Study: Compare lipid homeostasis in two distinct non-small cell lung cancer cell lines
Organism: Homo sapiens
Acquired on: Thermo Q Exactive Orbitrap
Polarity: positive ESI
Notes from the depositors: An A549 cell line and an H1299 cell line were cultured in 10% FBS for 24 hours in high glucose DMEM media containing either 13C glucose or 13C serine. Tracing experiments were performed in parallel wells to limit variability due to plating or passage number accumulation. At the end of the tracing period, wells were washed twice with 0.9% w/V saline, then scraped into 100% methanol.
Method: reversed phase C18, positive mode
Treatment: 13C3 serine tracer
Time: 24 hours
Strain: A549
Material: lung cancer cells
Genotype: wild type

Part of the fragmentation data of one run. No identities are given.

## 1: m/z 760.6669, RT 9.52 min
M/Z:
60.0557,184.0729,731.0010,83.8832,124.8633,102.0087,92.0745
I(rel):
100.0,24.5,8.5,8.0,7.8,7.8,7.0

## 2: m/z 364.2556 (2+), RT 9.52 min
M/Z:
57.0700,149.0231,150.0264,58.0733,203.0515,137.5711,288.5019,167.8668,84.7775,280.5701,52.8379
I(rel):
100.0,79.1,51.8,16.8,7.9,6.0,5.9,5.7,5.1,4.8,4.0

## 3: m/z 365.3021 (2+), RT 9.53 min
M/Z:
203.0522,185.0418,365.3020
I(rel):
100.0,42.1,2.9

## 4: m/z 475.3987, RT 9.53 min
M/Z:
171.0140,393.2967,312.3894,153.0032,475.4013,247.0789,85.0759,79.0679
I(rel):
100.0,37.4,23.8,23.1,22.1,21.3,19.6,18.1

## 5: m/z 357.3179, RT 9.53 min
M/Z:
95.0157,77.0053,105.0365,61.0105,93.0365,113.0262,79.0210,75.0265,117.0728,117.1126,61.9481
I(rel):
100.0,10.8,9.4,8.2,4.3,4.2,3.6,3.2,2.9,2.8,2.5

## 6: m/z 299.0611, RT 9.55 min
M/Z:
285.0279,283.0486,299.0608,268.9970,91.0574,73.0469,164.9207,267.0175,227.0400,109.9973,233.1045
I(rel):
100.0,44.2,22.1,21.4,11.7,7.7,6.6,6.4,5.8,5.3,5.1

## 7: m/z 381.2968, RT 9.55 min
M/Z:
381.2940,91.9971,162.1100,359.1071,102.0001,64.9702
I(rel):
100.0,9.2,8.3,7.6,6.4,6.0

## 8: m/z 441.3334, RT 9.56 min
M/Z:
441.3343,171.0135,355.0687,424.2936,357.1962,81.0697
I(rel):
100.0,10.8,6.0,5.1,4.7,4.6

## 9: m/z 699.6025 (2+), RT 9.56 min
M/Z:
384.3259,105.0698,382.3101,399.3355,131.0853,117.0694,355.2946,122.0961,397.6133,417.3467,95.0852,718.2377,426.1320,361.7844,470.4376,467.9793,401.3536,68.1090,292.1768,129.0693,69.4412,51.3007
I(rel):
100.0,87.2,48.4,39.9,35.3,30.1,25.5,22.1,20.1,19.4,18.9,18.1,16.9,16.7,16.2,15.6,15.5,15.3,14.7,14.7,14.0,11.3

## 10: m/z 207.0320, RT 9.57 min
M/Z:
207.0320,60.0558,85.1003
I(rel):
100.0,91.9,42.8

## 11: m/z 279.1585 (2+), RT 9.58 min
M/Z:
149.0230,71.0854,57.0700,167.0334
I(rel):
100.0,5.7,5.0,3.0

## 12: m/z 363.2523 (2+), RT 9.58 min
M/Z:
149.0231,57.0700,99.1165,167.0337
I(rel):
100.0,86.9,3.7,2.7

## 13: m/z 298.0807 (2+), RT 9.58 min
M/Z:
300.0615,284.0303,282.0504,267.9985,91.0572,73.0467
I(rel):
100.0,18.8,8.8,4.2,2.3,2.0

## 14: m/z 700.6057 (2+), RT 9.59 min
M/Z:
105.0699,385.3286,384.3244,591.9760,695.2222,314.0913,252.4236,86.3695,68.1089,91.1632,78.5588,109.1012,88.7220,82.6859,58.6214,55.4161,54.1558,56.6304
I(rel):
100.0,52.9,52.3,32.9,32.1,29.8,28.7,27.0,26.4,25.3,24.6,24.3,23.3,20.9,20.9,20.8,18.6,18.6

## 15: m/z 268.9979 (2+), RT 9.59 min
M/Z:
104.9921,186.9955,62.9817
I(rel):
100.0,8.9,4.5

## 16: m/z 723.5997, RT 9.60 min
M/Z:
723.5988,642.0817,301.2534,511.0560,491.4966,109.9857,65.8842,160.0517
I(rel):
100.0,5.9,4.6,4.6,4.6,4.5,3.8,3.8

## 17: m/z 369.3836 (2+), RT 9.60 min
M/Z:
324.3252,369.3848,135.1166,161.1322,147.1169,149.1319,95.0854,209.0787,109.1014,83.0853,337.0788,144.0683,107.0853,217.1946,355.0413,341.1479,68.1098,229.4876,237.9024,142.2323,80.4669
I(rel):
100.0,51.5,4.5,4.5,4.3,4.1,3.5,3.4,3.2,3.0,2.8,2.7,2.6,2.6,2.6,2.5,2.3,2.3,2.2,2.1,2.0

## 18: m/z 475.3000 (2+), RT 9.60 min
M/Z:
393.2968,171.0132,104.9924,62.9817,239.1139,351.1288,215.7326,356.2779,155.0198,153.0017,274.2903,77.5984,173.6929,60.2261,102.4243,60.0654,50.2690,51.2019
I(rel):
100.0,13.8,6.0,5.6,4.4,4.0,3.9,3.9,3.8,3.7,3.7,3.5,3.4,3.2,3.1,2.9,2.8,2.7

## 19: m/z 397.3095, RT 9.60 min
M/Z:
397.3117,330.7431,131.0072,360.3096,81.0221,116.0431,72.0338
I(rel):
100.0,21.0,19.6,19.6,16.6,15.9,14.9

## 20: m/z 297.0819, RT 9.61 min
M/Z:
283.0298,281.0501,266.9985,91.0572,225.0423,73.0467,265.0188,227.0215
I(rel):
100.0,50.1,16.9,16.6,14.2,14.0,8.3,2.1

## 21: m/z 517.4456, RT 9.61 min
M/Z:
171.0124,417.4390,250.8468,90.0257
I(rel):
100.0,95.9,94.2,83.2

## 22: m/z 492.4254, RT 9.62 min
M/Z:
171.0136,475.4000,239.1118,153.0031,155.0187,391.3038,62.9817,154.1335,130.1060,110.1243
I(rel):
100.0,41.0,25.7,19.0,18.5,18.1,7.2,6.0,5.7,5.7

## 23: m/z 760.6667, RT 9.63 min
M/Z:
60.0557,184.0738,698.2133,484.4325,231.9839,365.9259,236.9668,354.8966,336.0122,120.8373
I(rel):
100.0,45.9,11.2,10.4,9.6,9.6,9.1,8.5,8.2,7.4

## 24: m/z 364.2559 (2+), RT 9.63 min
M/Z:
57.0700,149.0230,150.0266,58.0733,203.0516,148.6956,91.9923,359.5971,214.7841,356.0915,72.8690,149.7943,113.5881,174.4840,51.3360,53.7841,58.3063
I(rel):
100.0,97.1,50.5,19.2,9.4,7.4,7.3,6.7,6.5,6.4,6.3,6.1,5.8,5.8,4.6,4.5,4.3

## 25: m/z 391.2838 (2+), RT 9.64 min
M/Z:
149.0231,71.0855,57.0700,167.0337
I(rel):
100.0,10.5,9.1,7.0

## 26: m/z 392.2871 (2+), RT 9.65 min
M/Z:
149.0231,150.0265,71.0854,57.0699,167.0337,95.0157,91.9974,72.0890,108.1246,127.7338,124.2039,60.2207,58.0730,275.1402,70.9313,126.7809,327.3288,136.9459
I(rel):
100.0,51.2,13.1,8.6,8.3,6.2,3.3,3.0,2.5,2.4,2.3,2.3,2.2,2.2,2.1,2.1,2.1,2.0

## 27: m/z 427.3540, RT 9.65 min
M/Z:
427.3553,104.9921,355.3094,272.7370,324.3265,123.0413,155.1735,160.0167,164.9205,251.8811
I(rel):
100.0,14.0,9.2,9.0,8.7,8.1,8.0,7.7,7.5,7.0

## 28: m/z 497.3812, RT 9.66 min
M/Z:
497.3795,453.2455,472.9001,234.1712,91.9976,106.8776,97.0692,224.7786,54.0015
I(rel):
100.0,28.3,28.1,23.6,23.5,21.8,21.4,20.9,17.9

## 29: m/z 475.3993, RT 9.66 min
M/Z:
171.0134,393.2957,283.0658,121.1006,79.0355,106.0408,424.3668,240.8003,329.8533,186.0618,425.6870,333.0004,57.9854
I(rel):
100.0,72.6,24.0,23.0,22.4,21.7,21.6,21.6,21.4,21.4,20.5,19.8,18.0

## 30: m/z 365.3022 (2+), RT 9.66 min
M/Z:
203.0522,185.0418
I(rel):
100.0,44.8

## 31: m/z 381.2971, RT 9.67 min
M/Z:
91.9983,223.9369,250.9918,97.1308
I(rel):
100.0,60.3,58.1,54.5

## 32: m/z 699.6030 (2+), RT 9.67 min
M/Z:
384.3258,105.0699,382.3113,417.3458,401.3512,131.0853,485.6670,122.0965,173.2988,455.5049,237.7280,471.8126,176.8158,78.5337,254.8112,171.9505,61.3167,112.9757,54.0764,53.6883,53.7208
I(rel):
100.0,56.9,32.9,32.5,30.3,27.8,23.1,22.5,21.9,21.8,21.6,20.5,20.2,19.8,19.8,18.7,17.5,16.8,15.7,15.5,14.2

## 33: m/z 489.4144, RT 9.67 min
M/Z:
141.3987,214.8866,314.2428,144.2039,82.1975,81.8699
I(rel):
100.0,95.8,88.8,87.7,77.9,72.8

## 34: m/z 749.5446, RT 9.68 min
M/Z:
184.0731,86.0962,185.0773,174.2137,302.7509,356.3802,589.6167,278.3365
I(rel):
100.0,9.6,3.4,3.3,3.3,3.2,3.2,3.1

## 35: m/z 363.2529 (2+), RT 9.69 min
M/Z:
149.0231,57.0700,99.1166
I(rel):
100.0,84.8,2.5

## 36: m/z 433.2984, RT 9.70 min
M/Z:
229.0009,98.9840,214.9849,213.0065,197.0112,433.2974,186.9945,281.1057,104.9921,198.9913,283.0838,247.0118,232.9976,71.0853,286.7549,267.0896,110.0763,121.1071,109.0289
I(rel):
100.0,85.4,46.0,36.7,30.5,28.1,17.9,17.5,17.5,17.5,14.0,13.5,11.3,10.9,9.8,9.6,9.1,8.8,8.7

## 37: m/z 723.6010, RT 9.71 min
M/Z:
723.5992,184.0728,244.0538,114.0468,165.0471,61.0470
I(rel):
100.0,10.5,5.0,4.9,4.7,4.6

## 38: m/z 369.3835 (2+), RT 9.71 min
M/Z:
324.3253,369.3857,147.1161,95.0854,109.1010,135.1166,57.0701,161.1317,83.0854,86.0960,123.1162,327.0779,149.1313,107.0850,215.1799,274.4146,85.1009,354.8542,130.8837,154.5645,123.0412,224.0080
I(rel):
100.0,41.4,6.7,6.6,5.4,5.3,5.2,4.1,4.1,3.6,3.5,3.3,3.2,2.8,2.7,2.6,2.6,2.6,2.5,2.5,2.5,2.4

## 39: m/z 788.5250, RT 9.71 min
M/Z:
788.5285,184.0730,295.7292,144.1723,461.8291,211.8130
I(rel):
100.0,25.7,22.6,21.1,20.7,19.9

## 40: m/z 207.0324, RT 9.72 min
M/Z:
207.0318,60.0557,81.0694,174.0594,169.8926,89.0592,189.1640,165.0911
I(rel):
100.0,90.5,57.5,54.1,46.8,46.3,45.6,43.2

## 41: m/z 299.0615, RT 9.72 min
M/Z:
285.0276,283.0479,299.0626,268.9965,91.0573,73.0467,267.0166,227.0391,62.9816,123.0417,97.1008,75.0127,63.0092,66.9840
I(rel):
100.0,59.4,32.7,17.5,14.2,10.6,9.9,8.4,8.3,6.7,5.4,5.4,4.9,4.6

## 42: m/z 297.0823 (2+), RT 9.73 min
M/Z:
299.0609,283.0297,281.0500,266.9983,91.0572,225.0424,73.0467
I(rel):
100.0,18.9,10.5,3.6,3.3,2.8,2.4

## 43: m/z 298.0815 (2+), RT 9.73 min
M/Z:
300.0615,284.0304,282.0511,267.9983,91.0571
I(rel):
100.0,18.8,10.2,3.5,2.1

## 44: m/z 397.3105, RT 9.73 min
M/Z:
397.3103,91.9972,144.9864,359.0570,272.0169,241.1971,87.9299
I(rel):
100.0,21.1,18.6,17.3,14.3,14.2,12.0

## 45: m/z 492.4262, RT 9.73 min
M/Z:
171.0138,475.4006,239.1116,391.3048,155.0189,153.0031,223.1177,91.9921,320.0235,59.9508
I(rel):
100.0,51.5,23.9,22.7,17.8,15.2,13.6,9.7,4.6,4.2

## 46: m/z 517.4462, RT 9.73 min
M/Z:
377.7753,133.9242,154.1320,87.8698,135.0459,56.0199
I(rel):
100.0,89.8,77.1,75.3,68.0,58.6

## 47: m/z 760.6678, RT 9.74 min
M/Z:
60.0557,184.0730,59.0603,215.2674,426.9894
I(rel):
100.0,27.4,10.6,9.8,9.4

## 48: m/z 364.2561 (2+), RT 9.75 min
M/Z:
57.0700,149.0231,150.0264,58.0732,61.7181,229.5618,58.0758,325.3663,96.3804,96.2225,61.5609,65.7568,60.3041,86.6378,60.5839
I(rel):
100.0,76.4,44.1,22.8,5.2,5.1,5.1,4.9,4.9,4.8,4.8,4.6,4.6,4.5,4.3

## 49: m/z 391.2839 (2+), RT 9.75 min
M/Z:
149.0231,71.0855,57.0700,167.0343,156.9979,172.9929
I(rel):
100.0,10.4,10.0,5.2,2.5,2.4

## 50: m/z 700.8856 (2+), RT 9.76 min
M/Z:
314.0842,264.2683,91.9977,105.0695,384.3247,574.2171,91.6731,73.1177,58.8172,50.7805,72.4015
I(rel):
100.0,61.2,21.6,21.5,16.1,13.1,11.9,9.1,9.0,8.9,8.3

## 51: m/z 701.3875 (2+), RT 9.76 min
M/Z:
384.3251,401.3514,105.0697,314.0837,131.0853,355.2989,117.0698,145.1007,665.5988,367.2981,187.1479,264.2688,201.1633,122.0959,143.0851,91.9914,315.0878,214.9091,97.5131,265.2696
I(rel):
100.0,47.4,25.5,18.7,18.4,16.4,13.0,8.8,8.5,4.7,4.6,4.4,3.7,3.1,2.9,2.8,2.6,2.1,2.1,2.1

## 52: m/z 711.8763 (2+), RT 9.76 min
M/Z:
1087.6841,336.0652,1088.6927,884.6061,711.8710,132.9867,226.0676,1400.7432,885.6115,1232.5542,203.5240,553.2989,219.8685,110.7890,221.9980,116.8494,235.1702,114.0043,217.4797
I(rel):
100.0,76.2,23.4,21.8,9.9,9.7,9.0,7.8,6.7,6.1,4.2,4.0,3.9,3.9,3.8,3.8,3.7,3.3,3.1

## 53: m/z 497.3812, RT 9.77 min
M/Z:
497.3800,122.0063,155.8004,100.0122
I(rel):
100.0,24.6,22.8,21.8

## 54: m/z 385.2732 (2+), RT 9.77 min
M/Z:
67.0542,91.0540,79.0541,93.0697,81.0697,105.0697,119.0854,95.0854,131.0854,385.2744,324.3256,107.0854,117.0697,133.1011,55.0545,57.0336,121.1011,145.1005,69.0698,109.1008,143.0854,287.1252
I(rel):
100.0,83.4,83.2,75.1,74.6,54.8,53.9,49.3,43.7,35.7,34.1,31.8,31.7,31.0,22.4,22.2,21.8,20.8,17.3,12.7,12.6,12.6

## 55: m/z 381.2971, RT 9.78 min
M/Z:
83.0851,375.4095,272.6965,245.2303,259.1789,104.1032,111.0562,78.9791,120.8979
I(rel):
100.0,95.8,94.2,88.7,87.1,80.2,80.0,79.1,76.3

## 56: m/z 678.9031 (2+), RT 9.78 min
M/Z:
264.2679,204.0862,126.0548,186.0756,144.0652,274.0913,138.0546,520.5075,252.2679,282.2782,197.0436,121.0283,265.2715,167.0336,168.0657,502.4959,844.6154,151.0385,96.0442,1089.4487,634.5591,1086.9978
I(rel):
100.0,28.7,27.4,27.3,18.8,16.8,16.5,13.1,10.7,10.3,8.6,8.6,8.1,7.5,5.8,4.7,4.5,4.1,3.8,3.6,3.2,3.0

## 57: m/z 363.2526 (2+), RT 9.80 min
M/Z:
149.0231,57.0700,167.0339,99.1168
I(rel):
100.0,90.2,2.3,2.3

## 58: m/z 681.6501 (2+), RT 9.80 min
M/Z:
381.3829,645.6277,264.2679,100.1119,364.3554,568.1818,265.2714,266.2752,117.1385,314.0845,365.1028,550.1703,126.0546,707.4424,355.9169,415.0008,107.7020,455.4122,214.6819,60.0443,119.5526,140.1150
I(rel):
100.0,52.1,49.7,45.9,20.9,16.0,15.2,13.1,9.1,7.6,7.6,5.2,4.6,4.4,4.1,4.0,3.7,3.5,3.4,3.4,3.3,3.3

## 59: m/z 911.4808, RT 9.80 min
M/Z:
509.2026,911.4753,124.9375,527.2127,142.9479,198.9746,176.9915,373.2091,539.7809,477.9558,128.1091,865.6062,91.9918,275.3238,90.9226
I(rel):
100.0,73.7,50.4,41.0,28.3,15.9,15.2,11.8,7.6,7.5,7.4,7.3,6.7,6.4,5.6

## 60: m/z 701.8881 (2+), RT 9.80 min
M/Z:
384.3251,401.3517,105.0698,131.0853,355.2989,117.0698,314.0840,665.5927,145.1010,367.2990,264.2674,91.9913,95.0855,159.1165,187.1484,401.3019,157.1009,315.0893,215.1788,122.0963,173.1313,265.2698
I(rel):
100.0,42.7,21.3,17.9,14.7,12.6,10.8,8.1,6.6,5.1,3.4,3.3,3.1,3.0,2.9,2.9,2.6,2.5,2.5,2.4,2.4,2.3

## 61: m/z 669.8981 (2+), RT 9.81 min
M/Z:
264.2679,126.0548,186.0755,204.0858,144.0655,138.0547,274.0914,282.2793,121.0282,520.5067,168.0658,167.0327,96.0444,265.2700,508.3722,215.2910,438.8408,597.4719,295.4778,445.1700,278.0331,294.3912
I(rel):
100.0,33.2,26.4,24.3,19.8,18.2,14.7,13.4,12.0,11.8,8.8,8.4,6.3,6.1,5.9,5.9,5.5,5.4,5.1,4.7,4.7,4.6

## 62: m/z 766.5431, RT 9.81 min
M/Z:
590.5093,766.5354,91.9984,480.7631,641.6004,399.2559
I(rel):
100.0,72.6,31.9,18.8,18.3,17.8

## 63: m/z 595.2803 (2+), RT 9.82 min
M/Z:
71.0856,266.9243,534.4790,77.0436,313.0440,382.9358,211.3644,156.0077,457.2031,141.8361,115.8025,63.8699,51.8528,51.1570
I(rel):
100.0,90.5,88.9,75.6,74.5,73.9,70.4,69.0,68.2,65.7,61.6,59.7,55.1,47.1
